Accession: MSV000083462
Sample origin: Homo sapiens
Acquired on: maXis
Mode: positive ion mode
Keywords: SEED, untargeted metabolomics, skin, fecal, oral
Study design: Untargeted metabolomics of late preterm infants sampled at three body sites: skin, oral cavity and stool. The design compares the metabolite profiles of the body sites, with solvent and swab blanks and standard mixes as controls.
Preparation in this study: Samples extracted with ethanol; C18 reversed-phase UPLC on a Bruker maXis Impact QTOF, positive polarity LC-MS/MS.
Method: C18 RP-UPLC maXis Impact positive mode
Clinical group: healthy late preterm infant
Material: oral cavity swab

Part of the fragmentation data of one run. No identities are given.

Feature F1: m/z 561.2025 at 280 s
[160.993,5],
[163.077,4],
[179.003,12],
[197.013,23],
[215.024,45],
[216.030,3],
[233.084,3],
[237.041,5],
[255.057,7],
[261.110,24],
[262.117,5],
[277.078,7],
[295.087,45],
[296.090,8],
[313.098,62],
[314.103,8],
[320.194,3],
[321.140,3],
[321.172,5],
[323.082,100],
[323.152,4],
[323.186,9],
[324.086,16],
[325.086,4],
[325.166,3],
[325.204,4],
[341.092,89],
[342.096,14],
[343.091,4],
[345.087,3],
[353.231,13],
[365.107,3],
[399.124,3],
[417.124,4],
[515.197,5],
[559.312,3]

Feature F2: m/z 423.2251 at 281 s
[105.034,53],
[125.098,32],
[160.993,17],
[163.076,16],
[166.058,14],
[179.000,35],
[180.989,21],
[189.113,30],
[191.060,23],
[197.014,61],
[197.083,18],
[206.096,13],
[209.069,15],
[215.024,53],
[229.078,18],
[245.109,16],
[245.142,29],
[257.096,26],
[258.103,100],
[259.107,18],
[269.108,41],
[277.074,14],
[287.118,55],
[295.088,57],
[313.097,49],
[351.184,16],
[369.199,19],
[387.208,23],
[387.235,22],
[399.114,50],
[415.106,13],
[417.121,32],
[418.122,13],
[420.250,21],
[421.218,18],
[421.261,29]

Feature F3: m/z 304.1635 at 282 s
[99.081,6],
[105.033,41],
[112.991,6],
[131.004,7],
[137.098,5],
[151.027,6],
[160.991,8],
[163.077,8],
[165.128,5],
[173.048,7],
[179.003,28],
[189.048,7],
[191.062,16],
[197.013,66],
[198.012,5],
[199.060,5],
[207.055,6],
[209.071,11],
[213.082,11],
[215.024,100],
[216.026,5],
[217.075,10],
[229.078,15],
[231.092,16],
[233.034,7],
[243.090,8],
[247.087,24],
[251.097,10],
[257.104,5],
[261.103,8],
[269.107,37],
[271.120,6],
[273.101,5],
[287.117,57],
[288.122,10],
[295.089,10]

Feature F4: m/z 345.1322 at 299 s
[91.056,3],
[95.048,4],
[97.100,4],
[105.034,100],
[106.036,8],
[107.087,4],
[109.101,3],
[111.081,3],
[123.081,3],
[125.095,6],
[135.045,21],
[136.046,3],
[141.091,3],
[149.060,21],
[163.075,86],
[164.078,18],
[173.121,3],
[175.109,3],
[179.071,24],
[193.125,8],
[211.132,9],
[215.021,9],
[247.086,4],
[293.209,5],
[294.217,3],
[345.132,31]

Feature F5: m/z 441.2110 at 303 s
[93.072,6],
[105.034,26],
[105.070,7],
[111.080,4],
[128.068,5],
[131.085,5],
[143.085,5],
[145.048,7],
[145.103,6],
[149.060,100],
[150.064,8],
[151.109,4],
[159.067,10],
[161.098,5],
[163.078,16],
[193.086,7],
[197.012,6],
[213.112,5],
[215.023,9],
[233.079,38],
[267.053,4],
[293.104,8],
[334.100,5],
[439.231,18],
[441.208,6]

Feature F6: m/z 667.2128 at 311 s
[227.141,2],
[335.180,2],
[337.105,55],
[337.202,2],
[338.107,10],
[339.112,2],
[351.210,3],
[353.100,100],
[353.193,2],
[353.231,5],
[354.104,23],
[455.189,4],
[609.250,4],
[665.389,4]

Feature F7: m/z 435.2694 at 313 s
[105.034,4],
[125.096,5],
[149.058,8],
[197.015,4],
[215.022,4],
[227.127,7],
[229.145,3],
[245.138,3],
[335.177,3],
[433.218,4],
[433.256,20],
[435.269,100]

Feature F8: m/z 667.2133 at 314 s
[227.142,5],
[287.164,2],
[335.180,6],
[335.219,5],
[337.104,100],
[338.106,18],
[339.112,3],
[353.099,90],
[353.229,2],
[354.102,18],
[355.102,3],
[489.203,3],
[549.232,5],
[609.249,12],
[610.250,3]

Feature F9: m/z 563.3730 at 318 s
[105.068,1],
[121.066,1],
[125.095,1],
[143.088,1],
[153.089,1],
[165.090,1],
[178.124,1],
[189.114,1],
[201.127,1],
[226.067,1],
[227.128,2],
[233.074,1],
[245.136,1],
[251.096,1],
[251.126,1],
[261.110,2],
[265.152,1],
[275.079,1],
[295.100,1],
[313.091,1],
[321.171,1],
[323.180,2],
[337.099,1],
[341.090,1],
[351.214,1],
[353.093,1],
[353.167,1],
[370.116,1],
[373.191,1],
[397.222,1],
[415.231,1],
[560.330,1],
[561.232,1],
[561.264,1],
[561.341,5],
[563.373,100]

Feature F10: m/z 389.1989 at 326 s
[93.070,10],
[105.032,12],
[105.070,100],
[107.086,7],
[119.049,7],
[121.064,22],
[126.009,8],
[127.014,6],
[133.103,9],
[140.005,52],
[149.012,13],
[149.060,7],
[154.002,40],
[163.008,34],
[182.033,17],
[191.040,9],
[201.043,7],
[207.057,8],
[208.996,15],
[210.065,11],
[215.021,8],
[219.055,23],
[227.004,8],
[237.064,27],
[247.048,11],
[247.084,7],
[265.057,16],
[266.127,7],
[283.066,15],
[288.984,12],
[303.107,15],
[306.995,17],
[319.071,8],
[321.122,38],
[345.049,13],
[363.057,11]

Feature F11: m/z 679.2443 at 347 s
[184.070,2],
[335.216,3],
[337.102,40],
[338.105,11],
[363.176,3],
[365.133,100],
[365.189,2],
[366.136,25],
[367.139,3],
[367.206,4],
[385.187,2],
[437.190,13],
[438.190,7],
[439.200,2],
[677.382,2],
[677.440,4]

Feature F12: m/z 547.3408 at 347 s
[149.056,2],
[233.077,14],
[234.082,5],
[245.134,3],
[261.107,6],
[307.182,2],
[337.102,100],
[337.203,2],
[337.226,3],
[338.104,20],
[339.107,4],
[545.298,5],
[545.343,17],
[547.344,84]

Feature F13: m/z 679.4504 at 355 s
[163.075,2],
[335.220,3],
[337.101,26],
[338.102,6],
[341.190,1],
[363.117,6],
[365.133,53],
[365.226,3],
[366.134,13],
[367.131,1],
[367.207,3],
[369.184,2],
[677.442,2],
[679.453,100]

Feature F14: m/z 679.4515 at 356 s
[163.072,1],
[335.216,3],
[337.101,25],
[337.229,1],
[338.103,4],
[363.116,4],
[364.121,2],
[365.133,54],
[365.190,2],
[365.227,4],
[366.136,12],
[367.141,2],
[367.204,6],
[677.398,1],
[679.453,100]

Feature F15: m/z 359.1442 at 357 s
[95.081,4],
[105.033,95],
[105.068,6],
[106.037,16],
[121.027,95],
[122.030,5],
[133.064,5],
[149.059,23],
[150.061,6],
[163.075,100],
[164.077,16],
[179.069,67],
[191.071,5],
[201.147,7],
[235.094,4]

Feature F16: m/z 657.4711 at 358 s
[125.095,2],
[149.059,6],
[171.102,2],
[175.131,2],
[189.111,3],
[227.125,9],
[334.093,3],
[337.102,49],
[338.105,94],
[339.107,100],
[340.110,52],
[341.112,7],
[397.219,4],
[469.042,5],
[469.238,5],
[619.219,9]

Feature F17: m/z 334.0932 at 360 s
[105.033,32],
[106.035,2],
[149.058,100],
[150.062,11],
[179.000,2],
[197.010,4],
[215.021,6]

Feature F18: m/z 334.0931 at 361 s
[105.033,33],
[106.036,2],
[149.058,100],
[150.062,10],
[179.000,2],
[197.010,4],
[215.021,6]

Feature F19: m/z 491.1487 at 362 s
[105.032,37],
[106.036,3],
[149.058,57],
[150.061,6],
[179.000,3],
[197.010,5],
[215.021,9],
[267.051,6],
[273.075,3],
[285.062,9],
[334.093,100],
[335.096,10],
[336.090,2],
[345.061,3],
[371.077,11],
[372.080,2],
[389.087,9],
[475.101,27],
[476.105,8]

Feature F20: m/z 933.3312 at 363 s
[469.043,8],
[619.218,100],
[620.221,34],
[621.220,11],
[622.221,2],
[637.228,11],
[638.231,4]

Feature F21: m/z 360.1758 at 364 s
[105.033,31],
[106.036,2],
[149.058,100],
[150.062,11]

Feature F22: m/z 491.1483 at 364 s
[105.032,37],
[106.036,3],
[149.058,59],
[150.061,6],
[179.000,3],
[197.010,6],
[215.020,9],
[267.051,5],
[273.074,2],
[285.062,9],
[334.093,100],
[335.096,9],
[336.092,2],
[345.060,3],
[371.076,11],
[372.080,2],
[389.087,9],
[475.101,26],
[476.104,8]

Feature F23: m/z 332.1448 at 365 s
[105.032,35],
[106.036,3],
[149.058,100],
[150.061,8],
[179.000,3],
[197.010,7],
[215.020,11]

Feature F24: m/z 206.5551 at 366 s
[77.038,19],
[95.048,26],
[105.033,100],
[106.035,6],
[116.998,6],
[150.984,18],
[160.989,13],
[168.993,16],
[178.998,50],
[197.010,87]

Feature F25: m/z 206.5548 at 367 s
[56.965,5],
[77.038,16],
[95.049,29],
[105.033,100],
[106.047,9],
[116.999,6],
[150.980,11],
[160.989,21],
[168.991,7],
[179.000,41],
[197.009,80]

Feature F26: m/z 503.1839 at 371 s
[99.043,2],
[105.032,12],
[149.058,100],
[150.061,10],
[193.083,5],
[282.081,3],
[337.124,3]

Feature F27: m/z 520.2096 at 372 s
[105.031,13],
[149.058,100],
[150.061,11],
[184.071,35],
[185.073,3],
[193.082,7],
[334.091,4],
[337.116,2]

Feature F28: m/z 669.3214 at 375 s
[163.074,5],
[215.056,22],
[229.069,9],
[233.067,31],
[247.084,9],
[248.086,4],
[285.058,4],
[293.132,6],
[337.100,86],
[338.104,13],
[351.178,4],
[353.082,9],
[353.151,10],
[353.195,21],
[355.111,4],
[355.210,17],
[355.275,4],
[356.214,4],
[369.182,7],
[370.197,5],
[371.172,7],
[371.204,50],
[372.211,10],
[373.220,100],
[374.227,18],
[389.215,8],
[391.232,44],
[392.232,6],
[511.155,26],
[512.158,8],
[525.175,12],
[539.186,4],
[649.291,6],
[667.299,9],
[667.374,4],
[669.321,23]

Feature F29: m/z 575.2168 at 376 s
[149.058,3],
[259.094,2],
[261.106,63],
[262.110,8],
[337.099,100],
[337.231,2],
[338.104,21],
[365.131,5]

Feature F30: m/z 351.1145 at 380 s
[81.031,5],
[81.068,8],
[95.045,5],
[95.084,9],
[105.032,6],
[133.099,5],
[135.082,4],
[149.057,11],
[150.058,5],
[151.111,6],
[165.125,6],
[178.999,4],
[197.009,8],
[215.020,11],
[285.064,5],
[349.193,5],
[351.116,100]
